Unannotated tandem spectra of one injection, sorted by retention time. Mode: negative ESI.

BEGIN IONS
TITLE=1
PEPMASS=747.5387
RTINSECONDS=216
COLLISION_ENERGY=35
97.9370 36
113.0238 193
125.0962 196
132.1315 63
187.0963 107
189.7855 66
261.1325 85
281.2471 99
299.6779 68
300.6931 62
331.0526 66
340.2075 79
471.3305 125
747.5377 999
END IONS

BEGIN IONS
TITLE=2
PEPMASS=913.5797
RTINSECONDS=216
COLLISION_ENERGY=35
138.9976 44
139.1248 46
181.1054 50
255.2311 87
257.1534 277
275.1368 61
348.3365 63
398.1136 62
407.4186 67
573.6087 66
750.6617 81
913.5802 999
END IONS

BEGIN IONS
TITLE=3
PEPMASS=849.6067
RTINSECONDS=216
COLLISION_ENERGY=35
90.9738 42
102.0315 41
103.0795 46
103.9940 41
145.9270 55
155.1064 57
171.1022 90
197.1167 100
202.8048 73
255.2312 382
281.2469 150
295.2263 209
297.2416 103
356.0688 70
399.1574 71
409.7277 76
451.4925 77
553.3719 146
574.7000 72
593.3663 97
698.7377 86
831.5936 347
849.6140 999
END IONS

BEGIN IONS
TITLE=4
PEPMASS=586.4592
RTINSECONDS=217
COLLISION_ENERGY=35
207.2510 372
338.2938 369
404.7547 476
480.2956 510
498.5735 440
540.3531 999
END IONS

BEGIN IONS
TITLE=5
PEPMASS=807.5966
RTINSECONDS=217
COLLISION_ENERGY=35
100.9328 40
111.0808 25
114.9857 18
115.9196 27
125.0960 24
137.0954 26
144.1251 27
147.0769 22
153.0918 22
155.1065 92
158.9744 47
171.1020 39
199.0958 42
201.1566 26
229.8252 29
255.2312 133
281.2473 66
295.2251 63
297.2405 57
313.2363 31
318.3003 30
368.0567 28
529.3726 35
569.3661 55
629.5181 63
705.9334 29
761.4160 40
807.5945 999
END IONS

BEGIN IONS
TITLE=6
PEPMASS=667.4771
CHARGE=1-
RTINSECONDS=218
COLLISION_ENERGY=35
131.8931 705
248.9411 992
276.8500 736
306.7759 899
450.9012 999
526.2340 838
END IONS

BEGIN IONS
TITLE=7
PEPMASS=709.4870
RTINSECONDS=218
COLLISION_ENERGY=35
83.9999 187
99.0087 454
246.8373 158
255.2327 278
281.2489 999
END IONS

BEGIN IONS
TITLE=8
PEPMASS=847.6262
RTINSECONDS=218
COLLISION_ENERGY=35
100.9331 32
151.1117 29
158.9749 41
167.1065 63
169.1226 55
190.8682 29
199.1700 29
256.1942 34
281.2474 196
294.9995 32
297.2425 97
567.3900 38
676.1625 41
780.6382 35
819.1682 36
847.6270 999
END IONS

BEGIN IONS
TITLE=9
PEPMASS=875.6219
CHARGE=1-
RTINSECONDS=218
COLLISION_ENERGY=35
109.1274 72
179.1069 153
181.1228 176
188.1838 116
197.1174 160
239.8853 157
255.2314 174
266.7219 127
281.2473 968
293.2110 262
295.2258 199
297.2426 128
336.0890 130
392.0676 147
604.4156 139
706.9844 185
857.6086 434
875.6234 999
END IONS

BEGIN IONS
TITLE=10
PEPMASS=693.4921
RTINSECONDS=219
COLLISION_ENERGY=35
185.2227 859
279.2750 839
339.6845 916
370.1219 999
480.8409 791
629.5225 918
END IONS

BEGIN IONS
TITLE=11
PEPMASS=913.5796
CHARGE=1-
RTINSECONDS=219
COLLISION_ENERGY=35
106.9391 20
220.0314 29
255.8635 38
257.1527 174
277.1779 41
539.5801 37
605.3815 105
770.7769 32
913.5788 999
END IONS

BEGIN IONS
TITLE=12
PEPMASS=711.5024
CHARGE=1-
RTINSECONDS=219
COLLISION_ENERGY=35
83.9923 120
84.9767 127
122.8983 140
133.8940 125
137.0787 148
139.9427 128
170.9174 128
231.9306 139
281.2489 999
354.7279 135
491.0712 130
585.1960 135
623.2933 145
END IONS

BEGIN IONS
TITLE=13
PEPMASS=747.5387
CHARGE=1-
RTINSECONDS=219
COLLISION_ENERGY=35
92.9623 44
113.0199 64
113.0237 381
119.0551 48
120.1445 48
125.0966 143
133.1501 56
156.8641 78
177.8430 67
187.0961 110
241.1237 68
253.2162 79
261.7824 80
281.2472 266
295.2270 140
373.4435 79
469.3165 80
470.8034 74
471.3295 120
507.4090 81
684.2797 72
747.5377 999
END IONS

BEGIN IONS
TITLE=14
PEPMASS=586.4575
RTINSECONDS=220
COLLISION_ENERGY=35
154.0768 429
158.1503 421
503.3545 613
540.3523 999
END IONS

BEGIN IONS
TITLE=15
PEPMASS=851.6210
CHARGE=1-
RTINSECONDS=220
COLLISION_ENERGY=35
90.0343 101
100.9331 135
104.0999 107
110.0143 104
112.9090 111
125.0964 817
125.8287 132
147.0365 155
157.1903 165
187.0965 416
191.1531 157
225.1116 228
255.2315 999
255.2471 173
261.1338 219
273.2840 169
281.2464 324
282.8593 169
308.0772 216
371.2781 449
376.3522 194
429.8036 192
499.3625 334
530.3474 170
714.1335 211
835.6208 241
END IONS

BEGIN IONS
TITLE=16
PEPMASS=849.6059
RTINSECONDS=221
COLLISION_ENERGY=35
111.1405 205
120.8587 209
132.0500 205
134.9374 249
156.8846 272
158.9744 479
169.1219 452
180.9220 272
255.2315 999
273.1258 287
281.2471 766
295.2256 454
297.2418 373
305.9652 327
382.2098 345
433.7834 391
511.1729 335
525.8071 313
526.5962 303
549.8241 338
555.3827 333
569.5432 313
596.9318 316
655.8154 389
699.4134 315
716.6893 349
831.5952 914
END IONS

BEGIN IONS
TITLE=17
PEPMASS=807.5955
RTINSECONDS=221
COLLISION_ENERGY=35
90.0220 17
95.9811 19
100.9330 46
103.9808 26
105.1295 24
105.9832 19
110.0503 24
111.0811 38
115.9201 41
115.9877 22
139.8770 28
155.1067 113
158.9746 85
199.0966 57
216.9105 43
252.1307 39
255.2318 169
281.2474 59
295.2258 105
297.2417 42
511.3689 41
534.3181 42
569.3691 95
629.5203 77
761.4183 112
761.6125 58
807.5956 999
END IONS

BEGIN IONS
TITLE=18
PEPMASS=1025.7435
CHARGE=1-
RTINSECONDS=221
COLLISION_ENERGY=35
113.9454 344
126.0273 460
155.0714 442
180.1679 404
265.9094 468
281.2469 999
432.7366 562
483.5285 549
539.2654 576
END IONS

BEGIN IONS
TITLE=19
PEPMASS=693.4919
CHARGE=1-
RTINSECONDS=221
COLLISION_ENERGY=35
82.6917 87
111.2785 76
151.8854 83
173.4035 999
173.4128 173
219.5386 95
256.4079 84
271.4015 84
295.3421 101
523.6447 95
END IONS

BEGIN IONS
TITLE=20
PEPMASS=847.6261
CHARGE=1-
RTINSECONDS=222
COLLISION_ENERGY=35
95.0718 18
125.0966 34
138.0702 30
160.9107 34
167.1068 68
185.1172 36
211.1705 36
255.2317 65
281.2469 227
289.9219 48
297.2418 120
447.0103 38
486.5858 42
567.3912 60
719.2943 48
847.6243 999
END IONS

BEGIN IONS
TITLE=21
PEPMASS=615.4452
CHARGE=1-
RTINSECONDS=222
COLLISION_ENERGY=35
79.0963 694
85.0918 626
167.9383 645
176.0316 672
187.0964 999
245.7932 628
292.0786 769
542.6099 684
END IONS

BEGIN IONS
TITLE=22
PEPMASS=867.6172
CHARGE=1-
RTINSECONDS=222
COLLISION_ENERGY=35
99.0080 209
100.9328 223
156.8936 250
162.0590 247
197.1164 281
247.9033 261
255.2317 999
255.8098 251
650.3118 331
781.4368 352
END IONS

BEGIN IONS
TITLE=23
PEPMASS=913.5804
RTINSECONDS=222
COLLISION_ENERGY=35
96.0113 62
105.9356 66
115.8501 72
126.0132 78
200.8862 92
207.1381 105
257.1530 201
458.2581 110
460.6600 111
664.6996 99
842.7070 113
913.5807 999
END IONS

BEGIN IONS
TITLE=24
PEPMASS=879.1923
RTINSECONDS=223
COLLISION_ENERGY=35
91.0214 258
103.0968 222
105.1071 272
121.9566 291
149.8111 363
151.0038 308
223.0270 999
251.1171 386
262.0056 444
273.2084 414
281.2473 798
459.1095 442
700.5634 603
703.1038 471
804.8938 409
828.1501 405
860.6302 671
END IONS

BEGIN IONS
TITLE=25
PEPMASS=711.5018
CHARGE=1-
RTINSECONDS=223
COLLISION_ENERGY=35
111.9847 172
121.0429 137
148.8727 134
257.7096 133
281.2493 999
327.2171 200
603.8992 160
702.2094 145
END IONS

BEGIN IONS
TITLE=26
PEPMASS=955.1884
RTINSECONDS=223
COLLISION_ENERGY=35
111.9508 317
136.0389 343
141.9670 343
148.1153 434
294.2856 477
322.7486 450
350.1239 498
580.4461 530
690.9016 586
916.5977 999
END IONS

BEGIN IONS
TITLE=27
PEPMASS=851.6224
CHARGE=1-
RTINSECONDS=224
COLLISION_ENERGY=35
155.1068 209
163.2076 62
171.1017 95
174.1242 51
181.1221 69
197.0632 60
197.1175 75
199.1325 213
217.1067 128
255.2313 498
281.2466 74
295.2260 417
297.2419 159
332.7654 75
378.1057 59
401.7538 75
412.4172 74
522.6556 72
555.3878 124
636.4785 81
671.8962 68
695.8818 63
764.1135 76
776.3799 63
783.7506 75
788.4474 64
833.6112 456
851.6230 999
END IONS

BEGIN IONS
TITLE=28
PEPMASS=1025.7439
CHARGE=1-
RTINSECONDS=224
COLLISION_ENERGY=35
105.9550 150
152.1702 186
255.2316 449
277.0324 295
281.2462 999
311.2204 377
329.2307 605
362.9793 273
522.6046 306
712.6747 318
726.1961 300
END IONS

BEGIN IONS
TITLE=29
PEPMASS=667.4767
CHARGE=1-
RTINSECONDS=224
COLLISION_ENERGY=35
93.1138 736
255.2313 999
321.2655 827
331.8560 752
END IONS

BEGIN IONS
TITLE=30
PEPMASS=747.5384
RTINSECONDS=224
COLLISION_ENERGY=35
92.0049 51
113.0236 267
113.0275 67
125.0964 315
126.0959 75
134.8718 74
149.9258 82
157.9601 86
188.9163 93
233.1890 107
234.0611 103
281.2474 202
448.2922 116
498.2061 104
649.3755 103
747.5375 999
END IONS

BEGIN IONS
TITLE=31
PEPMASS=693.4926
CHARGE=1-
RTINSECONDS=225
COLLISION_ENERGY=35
101.9162 485
122.0248 543
170.0263 492
257.8094 454
281.2477 640
468.1435 574
535.5318 483
629.5217 674
647.5299 999
693.4992 630
END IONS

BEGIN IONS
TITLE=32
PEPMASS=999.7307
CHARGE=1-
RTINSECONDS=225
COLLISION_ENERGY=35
103.0738 83
136.1697 90
159.8652 116
193.9660 109
213.1988 119
216.9189 105
222.7402 107
255.2316 939
287.1345 113
311.2214 270
312.0582 120
329.2318 999
352.2550 124
416.3265 122
429.0116 135
465.9914 137
572.5910 116
755.7558 138
759.1130 128
842.5252 132
END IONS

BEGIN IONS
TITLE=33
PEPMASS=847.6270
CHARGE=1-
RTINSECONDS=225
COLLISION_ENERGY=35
96.0856 20
100.9329 21
123.0805 28
125.0963 39
131.9467 21
139.1124 25
144.1290 28
147.9748 20
151.1388 25
154.8971 25
158.9747 39
159.8227 24
167.1066 110
185.1174 67
198.0108 31
255.2314 60
274.7546 30
281.2473 176
297.2414 87
493.7271 36
553.6661 32
566.4249 28
567.3873 45
583.3835 53
620.0731 28
648.1082 33
847.6273 999
END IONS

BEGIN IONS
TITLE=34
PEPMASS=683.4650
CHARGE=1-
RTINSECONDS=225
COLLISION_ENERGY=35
112.9848 432
128.1140 328
148.9872 334
164.1375 340
213.7564 287
255.2319 403
337.9865 338
506.3202 999
638.4149 756
END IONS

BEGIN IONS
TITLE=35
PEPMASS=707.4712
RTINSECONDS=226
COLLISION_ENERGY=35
168.0123 849
229.8538 999
300.2113 824
351.2806 969
366.8264 908
421.6778 868
488.5350 892
626.1243 859
640.3048 932
END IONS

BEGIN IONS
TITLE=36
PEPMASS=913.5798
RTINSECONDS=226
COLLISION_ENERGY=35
114.9365 424
121.1010 486
124.1425 553
134.0180 506
140.0765 550
166.8557 604
382.8073 701
404.1399 618
610.1616 788
913.5789 999
END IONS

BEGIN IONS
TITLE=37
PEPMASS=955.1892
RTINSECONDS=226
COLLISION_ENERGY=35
104.1377 485
111.1498 552
135.0932 880
175.9156 999
390.9487 936
603.1738 901
END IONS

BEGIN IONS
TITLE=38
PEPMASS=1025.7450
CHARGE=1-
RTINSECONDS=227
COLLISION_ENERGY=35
100.8602 95
107.0269 85
108.9635 83
125.8843 103
141.0139 100
146.9216 113
147.9891 103
156.9102 110
268.9149 136
281.2470 999
289.1857 129
311.2210 134
328.9578 146
329.2321 575
411.7762 143
588.8931 152
601.0574 134
882.6644 135
END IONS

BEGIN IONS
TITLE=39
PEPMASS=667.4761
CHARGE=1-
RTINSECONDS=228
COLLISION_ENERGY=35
85.0845 722
92.1289 873
110.8811 759
137.8652 760
154.8926 821
186.2104 929
226.7565 776
259.3215 877
315.1375 952
344.1680 766
450.6962 810
457.8434 860
458.1508 889
492.9026 808
587.2339 862
642.3588 898
649.1827 999
END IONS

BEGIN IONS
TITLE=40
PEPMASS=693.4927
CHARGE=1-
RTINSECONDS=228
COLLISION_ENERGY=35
80.9658 519
107.1277 473
174.1565 499
345.0453 551
369.1594 645
629.5195 831
647.5322 999
END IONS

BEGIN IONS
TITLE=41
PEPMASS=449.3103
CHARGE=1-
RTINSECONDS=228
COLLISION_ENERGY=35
71.9899 115
83.0497 123
112.9110 112
121.0652 155
126.0317 125
127.0392 454
139.0757 624
145.8089 122
232.0155 119
341.3050 354
354.9066 125
395.6609 110
400.1187 114
407.3512 999
END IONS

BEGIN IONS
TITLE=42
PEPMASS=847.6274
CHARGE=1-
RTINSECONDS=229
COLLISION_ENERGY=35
97.9801 15
115.9199 19
130.1276 24
139.1115 42
158.9745 30
167.1066 111
185.1173 87
281.2470 220
297.2418 132
304.3268 29
349.2219 26
404.8305 25
567.3882 47
583.3832 69
644.2809 30
812.7449 28
847.6269 999
END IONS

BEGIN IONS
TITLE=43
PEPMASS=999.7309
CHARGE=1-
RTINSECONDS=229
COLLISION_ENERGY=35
131.8241 41
158.9746 47
171.1020 106
209.1164 50
255.2315 999
281.2491 60
283.1334 57
311.2208 274
329.2318 638
394.9431 63
403.2680 62
534.6568 65
565.7670 56
567.4603 158
623.4507 183
641.4599 171
END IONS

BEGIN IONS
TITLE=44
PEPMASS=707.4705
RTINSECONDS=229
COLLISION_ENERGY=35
81.2434 60
121.4139 74
155.2382 77
159.6621 70
173.4037 999
177.6485 71
179.3603 72
200.7092 75
243.4456 66
260.5691 67
439.3609 69
441.7434 77
END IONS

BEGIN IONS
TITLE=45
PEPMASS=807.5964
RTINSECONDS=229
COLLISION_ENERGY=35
92.9806 22
98.0073 20
100.9331 80
111.0809 47
113.0113 25
115.9199 77
127.9740 34
155.1068 127
155.9553 28
158.9744 95
171.1014 54
225.1387 38
255.2314 150
295.2259 86
343.0156 40
440.8018 44
522.2089 48
629.5206 68
697.8674 43
761.4223 89
807.5959 999
END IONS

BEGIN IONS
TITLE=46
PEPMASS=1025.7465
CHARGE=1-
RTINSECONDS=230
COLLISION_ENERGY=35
126.9405 49
143.9575 50
171.1019 77
180.0344 53
186.0706 58
255.2322 67
281.2469 999
311.2209 268
324.3077 63
329.2318 707
389.2658 73
410.2084 69
593.4751 130
623.4525 112
641.4598 74
737.5789 93
1003.0053 78
END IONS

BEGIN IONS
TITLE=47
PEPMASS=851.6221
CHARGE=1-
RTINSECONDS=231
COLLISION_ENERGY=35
96.9590 42
152.1005 53
155.1067 133
163.1120 67
171.1017 72
181.1222 306
199.1328 332
207.1014 77
225.1121 187
229.7682 60
243.1223 146
252.8441 57
255.2315 999
277.0182 59
281.2466 130
284.2852 59
295.2263 631
315.0722 74
317.1601 79
328.0609 69
351.2710 69
443.9425 88
555.3884 250
595.3828 89
642.8033 70
707.0001 73
833.6107 610
851.6246 597
END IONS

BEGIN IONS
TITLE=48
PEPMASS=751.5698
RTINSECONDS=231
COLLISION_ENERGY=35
94.9818 36
97.0652 54
99.0080 68
118.8935 43
123.0809 60
125.0964 450
187.0966 222
227.2000 167
243.1227 103
249.0136 75
255.2333 63
261.1331 86
279.9300 63
297.2419 328
338.8093 73
434.4276 75
471.3282 155
484.3333 69
541.3723 117
705.4933 86
751.5681 999
END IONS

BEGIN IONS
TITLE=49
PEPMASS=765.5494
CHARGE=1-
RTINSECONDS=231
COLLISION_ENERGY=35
97.0652 956
100.8853 217
126.0032 269
255.2317 505
277.7306 369
471.3306 432
554.3382 456
606.3470 436
628.5140 418
629.5174 854
719.3755 561
765.5564 999
END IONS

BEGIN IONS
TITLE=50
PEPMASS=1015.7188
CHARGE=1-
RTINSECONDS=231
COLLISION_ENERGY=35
103.1114 131
104.0856 139
111.9012 135
122.1292 180
155.1069 239
255.2315 999
281.2473 315
329.2300 405
518.2354 257
1015.7102 658
END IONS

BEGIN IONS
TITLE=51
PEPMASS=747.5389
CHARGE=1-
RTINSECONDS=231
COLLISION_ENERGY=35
113.0238 215
125.0965 84
138.0536 73
153.0539 71
171.1406 76
227.2007 126
281.2478 175
295.2263 157
296.3582 101
433.0249 104
433.8056 107
442.9007 115
529.8549 100
711.7700 94
747.5378 999
END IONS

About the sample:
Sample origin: Homo sapiens
Mass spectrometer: Obitrap ID-X Tribrid
Study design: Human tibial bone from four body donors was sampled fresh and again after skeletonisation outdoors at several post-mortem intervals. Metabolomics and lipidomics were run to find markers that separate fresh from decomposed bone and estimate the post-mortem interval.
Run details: decomposition stage: Skeletonised; method: HILIC, negative ESI, metabolomics; clinical group: deceased body donor; material: tibial bone; time: 872 days post-mortem
Dataset: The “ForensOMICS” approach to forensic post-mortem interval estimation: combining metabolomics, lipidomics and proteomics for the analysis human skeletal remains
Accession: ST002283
